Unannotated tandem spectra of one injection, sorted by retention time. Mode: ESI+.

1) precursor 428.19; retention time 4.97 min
#m/z  intensidade
393.1550  1000
375.1441  855
347.1492  643
315.1227  542
287.1276  504
411.1728  485
329.1385  480
393.1158  464
333.1337  419
361.1289  410
365.1614  381
379.1418  364
301.1432  350
273.1123  315

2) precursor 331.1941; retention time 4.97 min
#m/z  intensidade
331.1959  1000
128.0707  193
93.0700  146
81.0701  143
135.0805  125
162.1280  121
107.0857  120
173.1325  115
95.0857  113
299.1392  112
121.0648  101
95.0491  94
105.0699  88
131.0856  87

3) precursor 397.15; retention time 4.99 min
#m/z  intensidade
365.1380  1000
333.1167  974
273.1125  883
379.1346  878
319.1190  876
301.1070  802
315.1223  793
152.0708  737
361.1252  690
379.1800  690
213.0921  689
255.1010  672
157.1012  653
173.0963  649

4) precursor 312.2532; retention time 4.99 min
#m/z  intensidade
186.1490  1000
276.2322  524
294.2426  444
168.1385  210
312.2527  203
138.1278  42

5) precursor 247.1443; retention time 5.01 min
#m/z  intensidade
202.1227  1000
247.1449  655
230.1178  316
174.0915  125
174.1277  95
212.1072  80
187.1116  55
159.1166  54
188.1068  52
176.1072  46

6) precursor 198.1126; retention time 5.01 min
#m/z  intensidade
124.0758  1000
198.1125  406
138.0914  198
166.0864  135

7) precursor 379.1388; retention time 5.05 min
#m/z  intensidade
363.1437  1000
349.0948  989
317.1391  927
349.1374  872
257.1173  804
345.1335  659
285.1126  624
215.1074  611
229.1219  604
303.1240  584
243.1015  531
271.1333  507
299.1277  503
275.1287  499

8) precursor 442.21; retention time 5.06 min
#m/z  intensidade
407.1329  1000
407.1715  732
389.1640  690
361.1279  594
347.1127  523
425.1359  515
361.1654  471
343.1545  464
379.1367  440
329.1388  438
393.1124  437
389.1138  429
442.2156  426
329.1021  421

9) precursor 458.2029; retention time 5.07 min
#m/z  intensidade
423.1708  1000
405.1555  843
345.1336  700
359.1493  599
377.1641  595
363.1458  590
373.1287  562
391.1418  555
377.1171  503
299.1276  502
317.1387  472
409.1558  461
117.0547  458
331.1176  458

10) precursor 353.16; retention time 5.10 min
#m/z  intensidade
353.1614  1000
335.1511  898
289.1438  770
229.1223  706
321.1434  704
210.0764  679
317.1390  663
275.1283  643
247.0954  639
201.0910  628
229.0862  613
187.1120  594
157.1013  582
215.1068  572

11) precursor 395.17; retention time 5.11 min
#m/z  intensidade
395.1729  1000
363.1539  639
377.1643  612
313.1437  460
317.1397  454
299.1286  419
229.1227  400
271.1331  396
331.1570  395
359.1503  389
215.1070  368
377.1155  343
257.1166  333
201.0910  324

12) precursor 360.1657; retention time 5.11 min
#m/z  intensidade
325.1283  1000
265.1072  814
279.1228  673
311.1124  646
293.1019  624
307.1174  596
247.0969  495
219.1017  470
297.1330  470
283.1176  440
343.1386  403
307.1537  389
205.0862  379
233.1174  349

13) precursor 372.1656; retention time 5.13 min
#m/z  intensidade
337.1280  1000
355.1387  531
277.1071  500
291.1226  486
309.1332  440
319.1174  438
337.1647  415
323.1124  372
319.1540  371
231.1021  362
305.1016  326
340.1400  322
259.0965  302
263.1281  254

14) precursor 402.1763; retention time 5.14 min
#m/z  intensidade
385.0587  1000
340.0370  263
367.1388  154
349.1279  98
307.1176  95
321.1335  89
289.1073  86
335.1124  82
339.1443  78
353.1235  74
261.1122  62
349.1653  59
303.1229  55
385.1476  51

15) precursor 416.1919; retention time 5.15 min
#m/z  intensidade
381.1571  1000
363.1461  673
303.1243  566
335.1513  516
321.1352  494
349.1302  474
331.1194  419
367.1410  419
317.1402  393
335.1135  367
353.1617  320
257.1176  312
275.1295  312
285.1137  305

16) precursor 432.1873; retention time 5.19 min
#m/z  intensidade
365.1229  1000
337.1283  968
379.1373  927
319.1175  862
351.1441  849
397.1490  823
291.1229  668
273.1123  640
347.1126  634
383.1335  607
277.1073  575
231.1015  523
369.1577  521
305.1015  513

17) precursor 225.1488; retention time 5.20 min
#m/z  intensidade
85.0286  1000
207.1381  936
123.1169  633
99.0441  344
225.1483  303
107.0856  196
123.0805  187
167.1068  172
121.1012  140
109.0649  140
151.0755  136
183.1380  133
179.1067  119
149.0961  113

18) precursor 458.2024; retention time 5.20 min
#m/z  intensidade
423.1690  1000
405.1549  792
391.1406  624
377.1630  615
345.1335  615
363.1455  598
359.1492  540
317.1385  458
285.1125  435
409.1539  412
327.1226  407
299.1272  403
373.1264  386
363.1071  372

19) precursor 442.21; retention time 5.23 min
#m/z  intensidade
407.1715  1000
407.1324  981
389.1633  917
329.1387  766
361.1654  677
361.1279  658
379.1362  634
343.1540  588
347.1131  569
329.1018  556
389.1131  530
283.1326  493
347.1465  489
315.1226  481

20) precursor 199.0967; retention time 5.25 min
#m/z  intensidade
139.0755  1000
121.0649  751
167.0704  655
93.0700  427
185.0810  365
123.0805  298
149.0599  288
111.0805  259
121.1012  189
95.0856  187
97.0649  162
107.0856  146
125.0963  133
125.0600  120

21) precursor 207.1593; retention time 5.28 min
#m/z  intensidade
89.0598  1000
133.0860  133
101.0962  129
151.0966  79
83.0857  65

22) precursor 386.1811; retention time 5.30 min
#m/z  intensidade
351.1447  1000
333.1336  535
305.1385  502
369.1553  463
291.1233  431
323.1492  379
337.1290  367
273.1129  355
319.1186  344
245.1172  322
287.1280  284
259.1332  248
231.1018  246
277.1436  212

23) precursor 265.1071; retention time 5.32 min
#m/z  intensidade
149.0235  1000
265.1078  315
207.0652  266
233.0939  241
205.0854  117
247.1317  97
143.0492  86
159.1171  86
145.1012  86
247.0956  85
219.1013  83
205.1219  82
159.0806  80
177.0911  76

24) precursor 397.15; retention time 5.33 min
#m/z  intensidade
319.1152  1000
273.1102  860
231.1019  819
301.1411  749
333.1311  704
287.1255  695
227.1071  692
301.1046  684
245.1166  668
379.1319  657
347.1100  651
215.1074  640
173.0959  632
187.1119  628

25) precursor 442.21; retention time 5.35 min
#m/z  intensidade
407.1777  1000
389.1617  837
407.1321  740
329.1383  659
361.1675  596
343.1540  555
379.1350  550
347.1125  522
301.1071  521
393.1611  478
347.1495  469
283.1328  465
311.1271  451
333.1333  442

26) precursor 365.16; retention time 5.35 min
#m/z  intensidade
365.1609  1000
283.1068  628
333.1421  548
347.1508  511
301.1440  469
287.1287  404
255.1115  403
329.1383  374
241.1228  373
315.1290  347
301.1124  337
199.1121  331
227.1064  313
245.1164  309

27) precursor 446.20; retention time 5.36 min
#m/z  intensidade
393.1551  1000
379.1390  852
411.1725  817
333.1329  814
351.1445  808
361.1282  724
347.1492  688
315.1224  666
365.1209  628
397.1555  610
365.1631  596
301.1069  582
287.1275  558
319.1176  549

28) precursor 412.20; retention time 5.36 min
#m/z  intensidade
377.1602  1000
331.1539  543
395.1763  539
359.1491  489
313.1431  344
377.1215  335
317.1390  317
271.1330  302
349.1655  301
299.1279  281
345.1336  272
395.1320  271
363.1446  241
349.1282  239

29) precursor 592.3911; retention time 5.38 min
#m/z  intensidade
89.0598  1000
133.0861  774
99.0805  333
177.1123  188
575.3643  176
87.0442  165
143.1069  153
187.1330  130
81.0701  124
239.1493  70
131.0704  46
283.1752  42

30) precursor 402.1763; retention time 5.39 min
#m/z  intensidade
367.1384  1000
321.1331  822
307.1175  811
353.1235  804
289.1071  784
349.1284  774
335.1123  702
261.1123  605
339.1441  600
385.1483  551
367.1764  546
325.1281  539
349.1657  507
275.1275  500

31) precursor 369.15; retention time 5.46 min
#m/z  intensidade
369.1546  1000
291.1228  922
245.1172  890
273.1124  847
351.1422  752
305.1385  747
231.1011  728
227.1076  676
333.1332  662
319.1186  655
259.1329  645
259.0965  601
203.1067  577
189.0914  564

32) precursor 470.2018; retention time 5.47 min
#m/z  intensidade
435.1654  1000
389.1624  581
417.1493  546
375.1446  544
357.1334  500
371.1488  478
453.1777  454
329.1385  453
403.1381  445
421.1539  395
343.1551  371
269.1170  359
311.1277  329
339.1225  329

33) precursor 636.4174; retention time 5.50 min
#m/z  intensidade
89.0598  1000
133.0860  728
99.0805  269
177.1123  191
87.0442  170
619.3902  129
143.1068  109
81.0701  87
187.1330  82
283.1750  58
131.0704  48
239.1492  47

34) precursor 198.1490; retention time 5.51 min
#m/z  intensidade
198.1489  1000
180.1384  629
152.1435  210
110.0965  54
109.1012  45
138.0913  36
179.9937  32
136.0218  26

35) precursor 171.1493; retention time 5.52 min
#m/z  intensidade
171.1490  1000
89.0709  772
83.0856  127

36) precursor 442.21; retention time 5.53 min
#m/z  intensidade
407.1780  1000
407.1319  688
389.1617  647
347.1493  626
329.1386  580
361.1663  571
375.1465  532
301.1432  488
347.1124  466
343.1544  455
315.1222  426
287.1277  414
393.1606  405
357.1333  395

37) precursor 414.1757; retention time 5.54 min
#m/z  intensidade
379.1378  1000
379.1762  820
333.1331  732
361.1653  665
319.1177  650
397.1455  552
351.1442  544
361.1276  533
365.1234  483
273.1121  469
301.1071  467
347.1126  460
301.1432  445
333.1701  436

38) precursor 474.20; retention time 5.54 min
#m/z  intensidade
439.1561  1000
361.1280  918
407.1290  869
379.1388  869
301.1069  688
421.1427  679
425.1405  630
333.1333  625
347.1129  601
343.1178  570
393.1552  530
315.1220  525
389.1180  504
474.1939  489

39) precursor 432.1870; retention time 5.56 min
#m/z  intensidade
337.1279  1000
365.1231  979
397.1468  935
319.1176  819
379.1352  716
351.1435  700
347.1126  665
383.1323  612
291.1230  610
259.0976  589
305.1017  584
333.1334  561
273.1129  550
277.1068  524

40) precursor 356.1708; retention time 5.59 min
#m/z  intensidade
356.1711  1000
324.1442  931
321.1334  540
339.1443  440
190.0861  315
293.1383  254
130.0652  253
275.1279  228
321.1701  214
261.1126  201
289.1073  191
307.1180  183
303.1223  183
249.1487  164

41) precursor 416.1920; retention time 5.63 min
#m/z  intensidade
381.1551  1000
321.1339  766
303.1225  719
349.1287  686
363.1439  676
335.1493  597
367.1393  583
243.1019  450
257.1175  433
289.1074  432
331.1176  431
275.1280  430
353.1601  411
261.1122  404

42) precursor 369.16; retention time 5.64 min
#m/z  intensidade
245.1171  1000
273.1122  969
291.1227  937
351.1446  857
305.1385  810
231.1018  774
319.1182  757
203.1067  689
227.1073  681
189.0913  654
213.0915  628
259.1330  601
259.0955  585
277.1076  575

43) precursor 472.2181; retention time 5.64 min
#m/z  intensidade
419.1726  1000
437.1904  911
359.1490  847
405.1615  619
387.1457  615
299.1278  615
391.1333  590
341.1388  584
377.1653  554
447.3479  552
331.1538  543
313.1431  525
377.1182  511
437.1375  505

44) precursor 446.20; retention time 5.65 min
#m/z  intensidade
393.1523  1000
379.1395  996
333.1331  969
411.1675  898
365.1617  862
351.1444  808
361.1278  789
315.1226  714
273.1124  709
347.1495  705
291.1227  701
397.1531  638
319.1174  628
287.1274  608

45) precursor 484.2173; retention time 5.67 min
#m/z  intensidade
449.1891  1000
431.1700  776
371.1493  664
403.1818  593
447.3458  540
385.1682  531
417.1594  523
389.1629  497
467.2004  491
325.1435  416
311.1271  408
353.1394  406
329.1395  403
283.1289  391

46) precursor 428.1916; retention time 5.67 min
#m/z  intensidade
393.1531  1000
333.1333  538
375.1436  527
379.1395  488
361.1282  484
347.1494  479
365.1598  443
411.1673  442
287.1279  428
315.1225  392
351.1445  341
273.1125  334
329.1383  320
231.1022  300

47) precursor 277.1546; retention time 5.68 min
#m/z  intensidade
214.1228  1000
277.1550  681
124.0758  481
259.1449  261
232.1334  256
136.0758  140
260.1282  135
96.0808  47
161.0962  45

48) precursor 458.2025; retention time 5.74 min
#m/z  intensidade
423.1656  1000
391.1377  834
363.1442  814
345.1335  779
405.1512  756
409.1499  708
377.1600  667
299.1282  588
331.1176  551
373.1240  540
317.1389  526
327.1226  510
285.1123  507
359.1492  480

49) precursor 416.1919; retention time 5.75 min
#m/z  intensidade
381.1541  1000
321.1334  684
349.1285  663
303.1224  616
367.1394  585
363.1440  575
335.1492  573
275.1276  437
289.1071  418
261.1125  413
399.1663  397
353.1594  394
339.1440  374
317.1386  369

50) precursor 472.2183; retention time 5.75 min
#m/z  intensidade
437.1907  1000
419.1733  821
377.1623  768
359.1495  748
391.1797  667
405.1610  665
117.0548  660
299.1272  601
99.0440  579
423.1732  552
345.1333  550
437.1380  550
387.1451  536
341.1380  499

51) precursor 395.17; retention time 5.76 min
#m/z  intensidade
395.1697  1000
317.1389  672
331.1546  538
377.1602  514
271.1330  454
257.1179  450
359.1489  416
299.1282  414
229.1220  382
363.1504  365
285.1489  341
289.1435  332
243.1383  323
243.1017  304

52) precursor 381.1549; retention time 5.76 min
#m/z  intensidade
381.1533  1000
363.1429  385
303.1232  365
349.1324  351
257.1173  350
229.1225  315
317.1393  308
285.1124  304
215.1072  299
335.1493  263
275.1281  258
271.1334  253
173.0961  240
243.1013  238

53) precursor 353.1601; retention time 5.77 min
#m/z  intensidade
353.1591  1000
275.1280  715
335.1494  663
229.1224  646
257.1178  612
215.1069  598
289.1438  567
187.1117  544
317.1381  522
173.0966  507
157.1015  427
261.1132  420
145.1012  410
201.0913  409

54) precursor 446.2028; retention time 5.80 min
#m/z  intensidade
411.1686  1000
379.1376  896
393.1527  865
333.1331  835
351.1441  812
365.1599  630
319.1174  625
361.1280  609
273.1125  580
305.1388  560
315.1227  528
291.1227  514
301.1071  488
397.1520  459

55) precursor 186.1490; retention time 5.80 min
#m/z  intensidade
137.0962  1000
186.1490  984
109.1013  864
95.0856  779
119.0856  533
154.1228  363
93.0699  248
91.0543  240
134.0965  152
136.1122  96
112.1122  65
81.0701  58
100.0759  46

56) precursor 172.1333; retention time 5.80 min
#m/z  intensidade
109.1013  1000
155.1068  130
119.0856  77
95.0856  64
137.0963  62
81.0701  56
83.0857  53

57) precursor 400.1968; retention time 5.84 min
#m/z  intensidade
365.1595  1000
287.1278  623
305.1382  599
347.1491  594
319.1540  583
383.1730  503
333.1333  477
351.1443  463
301.1435  452
259.1331  417
337.1645  360
315.1224  347
337.1282  329
245.1174  311

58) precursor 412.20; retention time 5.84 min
#m/z  intensidade
377.1600  1000
395.1728  647
359.1492  560
331.1543  551
317.1387  421
349.1655  378
363.1461  368
271.1330  367
299.1278  327
345.1337  306
313.1433  288
285.1484  261
303.1594  259
257.1180  258

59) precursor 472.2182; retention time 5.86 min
#m/z  intensidade
437.1876  1000
419.1710  994
359.1492  826
405.1605  701
377.1619  700
423.1731  645
377.1184  620
391.1814  601
313.1435  572
391.1331  570
299.1270  551
317.1382  548
341.1388  542
345.1331  528

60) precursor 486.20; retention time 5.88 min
#m/z  intensidade
451.1510  1000
391.1363  920
405.1499  632
437.1394  628
373.1251  628
373.1690  608
419.1803  590
345.1330  548
299.1274  536
419.1310  518
285.1120  514
401.1651  510
447.3480  505
359.1141  492

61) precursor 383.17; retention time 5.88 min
#m/z  intensidade
305.1381  1000
287.1277  879
259.1330  790
245.1173  729
273.1126  657
217.1226  649
319.1541  647
333.1337  636
241.1231  614
227.1075  609
159.0802  609
347.1484  605
365.1603  598
231.1021  592

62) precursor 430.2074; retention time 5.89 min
#m/z  intensidade
317.1383  1000
395.1701  993
363.1442  923
377.1596  895
335.1493  694
381.1579  688
345.1330  650
395.1318  610
335.1121  607
349.1277  592
367.1370  579
349.1646  572
243.1020  545
285.1122  542

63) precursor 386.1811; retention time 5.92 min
#m/z  intensidade
351.1438  1000
305.1382  573
369.1541  550
291.1228  531
337.1281  528
333.1703  497
333.1329  490
319.1177  483
323.1492  470
115.0755  459
273.1122  454
219.1020  437
351.1814  379
245.1178  371

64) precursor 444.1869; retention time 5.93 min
#m/z  intensidade
409.1410  1000
349.1284  775
377.1226  743
395.1289  721
331.1171  665
409.1882  650
391.1800  649
303.1224  584
317.1385  579
381.1520  550
331.1542  543
289.1072  524
377.1609  508
359.1497  498

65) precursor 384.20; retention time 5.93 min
#m/z  intensidade
349.1650  1000
331.1539  649
367.1759  523
349.1273  488
303.1591  477
367.1380  453
271.1330  368
321.1696  368
321.1333  365
289.1068  349
303.1224  335
289.1431  329
285.1484  329
317.1385  322

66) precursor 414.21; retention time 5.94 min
#m/z  intensidade
379.1770  1000
379.1388  802
361.1666  710
319.1183  662
301.1439  625
333.1708  598
351.1446  563
397.1423  529
365.1240  479
273.1490  463
333.1340  462
347.1504  462
301.1075  457
319.1552  448

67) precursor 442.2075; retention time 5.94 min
#m/z  intensidade
407.1731  1000
329.1382  694
389.1591  639
361.1651  594
347.1492  576
375.1442  572
393.1582  504
301.1432  459
283.1327  430
357.1332  420
343.1542  416
269.1170  401
287.1276  393
379.1798  378

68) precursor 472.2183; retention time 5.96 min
#m/z  intensidade
437.1866  1000
419.1699  885
117.0547  846
359.1490  845
405.1564  789
377.1622  674
387.1428  637
345.1328  632
317.1384  624
423.1719  596
447.3474  553
327.1234  542
299.1278  525
341.1382  518

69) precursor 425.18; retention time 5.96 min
#m/z  intensidade
425.1843  1000
329.1385  785
347.1504  719
241.1226  685
301.1436  653
407.1710  643
269.1178  629
227.1078  627
131.0858  591
393.1594  575
215.1074  559
287.1273  558
283.1334  557
119.0857  556

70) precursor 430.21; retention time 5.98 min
#m/z  intensidade
395.1707  1000
363.1442  805
317.1385  729
345.1336  650
377.1595  633
335.1490  631
381.1573  593
349.1654  542
303.1228  541
299.1275  497
349.1280  476
289.1432  460
395.1318  452
321.1340  446

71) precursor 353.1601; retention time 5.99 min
#m/z  intensidade
353.1588  1000
229.1229  642
275.1280  612
335.1494  550
289.1434  523
257.1173  508
215.1071  491
173.0964  477
247.1325  447
187.1120  411
317.1383  410
303.1236  385
201.0912  372
201.1275  361

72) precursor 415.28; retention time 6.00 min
#m/z  intensidade
89.0599  1000
380.1856  719
227.1073  681
380.1354  655
133.0857  632
157.1011  628
107.0856  620
119.0858  614
173.0963  612
362.1695  569
123.0808  568
189.0915  567
185.0957  566
95.0493  565

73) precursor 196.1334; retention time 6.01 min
#m/z  intensidade
178.1228  1000
196.1334  875
150.0915  105

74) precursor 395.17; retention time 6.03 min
#m/z  intensidade
395.1693  1000
317.1386  527
377.1601  496
271.1332  439
257.1173  423
359.1488  419
299.1277  411
331.1541  369
164.0706  353
196.0974  339
363.1468  337
229.1228  336
215.1069  319
211.1121  309

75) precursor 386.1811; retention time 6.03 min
#m/z  intensidade
351.1439  1000
291.1228  633
337.1282  592
319.1178  527
323.1490  526
369.1549  523
305.1382  505
273.1125  454
333.1326  389
245.1172  330
309.1332  305
263.1283  302
333.1701  301
231.1024  295

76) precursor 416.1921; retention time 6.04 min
#m/z  intensidade
321.1335  1000
381.1535  944
349.1284  840
303.1225  743
367.1387  673
289.1071  623
353.1598  617
261.1124  615
335.1488  607
363.1420  543
331.1173  535
243.1017  506
275.1282  472
339.1433  448

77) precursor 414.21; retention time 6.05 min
#m/z  intensidade
379.1760  1000
379.1378  814
361.1649  784
301.1431  656
319.1543  576
333.1699  572
319.1175  561
347.1496  528
351.1440  527
315.1587  480
397.1952  464
365.1611  459
365.1225  442
333.1332  441

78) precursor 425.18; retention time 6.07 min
#m/z  intensidade
329.1383  1000
301.1436  770
227.1068  718
283.1332  684
269.1176  676
287.1276  674
311.1273  664
315.1229  628
375.1447  592
241.1239  586
408.1693  575
357.1332  573
390.1595  565
361.1686  559

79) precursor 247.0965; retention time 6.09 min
#m/z  intensidade
187.0755  1000
135.0805  958
247.0963  895
159.0806  669
215.0704  576
113.0598  565
188.0833  463
121.0285  347
233.0808  253
219.1018  231
131.0855  153
145.0649  147
107.0491  110
153.0547  109

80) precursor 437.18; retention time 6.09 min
#m/z  intensidade
437.1849  1000
313.1435  223
419.1660  210
359.1496  185
119.0858  177
405.1598  176
109.0649  174
211.1122  167
295.1326  164
267.1394  160
215.1077  158
93.0700  154
107.0856  152
373.1652  149

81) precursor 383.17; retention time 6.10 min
#m/z  intensidade
383.1696  1000
287.1279  681
227.1071  531
245.1166  529
305.1385  501
259.1326  470
333.1334  456
217.1221  453
347.1493  452
189.0910  441
203.1066  425
365.1584  414
273.1127  403
241.1227  403

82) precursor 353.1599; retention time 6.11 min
#m/z  intensidade
353.1586  1000
215.1068  671
229.1224  656
335.1494  644
275.1278  601
289.1438  500
257.1178  499
321.1381  467
173.0966  460
243.1384  454
187.1122  441
201.0908  428
317.1384  426
157.1014  421

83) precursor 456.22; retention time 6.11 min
#m/z  intensidade
421.1476  1000
403.1787  873
421.1969  818
361.1260  672
389.1630  648
343.1533  632
315.1228  629
393.1508  597
375.1417  592
361.1675  586
375.1848  562
343.1218  547
329.1382  543
407.1800  542

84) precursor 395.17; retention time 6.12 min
#m/z  intensidade
395.1695  1000
317.1389  453
299.1277  444
363.1457  397
377.1594  385
271.1330  381
257.1172  375
331.1543  342
229.1216  334
359.1489  323
285.1486  319
215.1072  318
289.1433  293
173.0963  278

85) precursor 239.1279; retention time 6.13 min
#m/z  intensidade
125.0962  1000
85.0286  894
137.0962  837
179.1067  730
221.1175  703
239.1276  618
107.0856  483
95.0856  477
161.0963  477
97.0649  384
163.0755  361
139.0754  344
197.1173  296
203.1068  283

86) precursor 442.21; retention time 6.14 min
#m/z  intensidade
407.1725  1000
389.1588  873
329.1387  834
347.1492  765
99.0442  717
393.1566  669
361.1654  655
379.1790  602
375.1443  582
301.1433  527
425.1861  521
287.1277  485
283.1327  461
343.1544  447

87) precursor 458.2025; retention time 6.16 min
#m/z  intensidade
423.1617  1000
345.1333  828
391.1369  824
363.1438  797
377.1600  681
409.1474  676
331.1178  667
405.1467  618
317.1387  615
285.1122  535
303.1225  519
405.1924  513
395.1731  498
257.1178  498

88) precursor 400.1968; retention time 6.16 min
#m/z  intensidade
365.1594  1000
305.1381  555
351.1442  522
333.1332  506
319.1541  495
347.1490  480
287.1277  448
383.1710  443
337.1648  404
245.1175  366
259.1326  354
204.1751  302
291.1228  282
273.1123  277

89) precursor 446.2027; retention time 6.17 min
#m/z  intensidade
379.1382  1000
333.1334  766
411.1668  750
397.1487  710
351.1444  695
361.1275  659
319.1171  644
393.1519  597
291.1230  597
231.1016  564
301.1071  552
337.1280  544
287.1274  487
273.1125  476

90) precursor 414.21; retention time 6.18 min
#m/z  intensidade
379.1756  1000
361.1651  734
301.1431  695
333.1696  596
379.1376  582
319.1540  578
347.1494  567
365.1609  510
319.1178  484
397.1937  484
365.1227  465
329.1384  451
351.1435  451
333.1327  436

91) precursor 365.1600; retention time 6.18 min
#m/z  intensidade
365.1590  1000
347.1492  501
287.1281  422
333.1400  398
241.1227  396
301.1434  388
319.1541  363
157.1013  317
227.1074  317
145.1012  313
269.1172  306
259.1327  306
213.1277  303
273.1491  299

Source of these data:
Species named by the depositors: Coral reef
Study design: Exudates released by coral reef primary producers (two corals and three algal types) from Mo'orea were profiled by untargeted LC-MS/MS in incubation experiments. The design compares producer incubations with control seawater aquaria, in day and night incubations.
Setting: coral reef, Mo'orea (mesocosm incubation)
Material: seawater exudate (dissolved organic matter)
Project: IIN - Coral Reef Metabolites Moorea
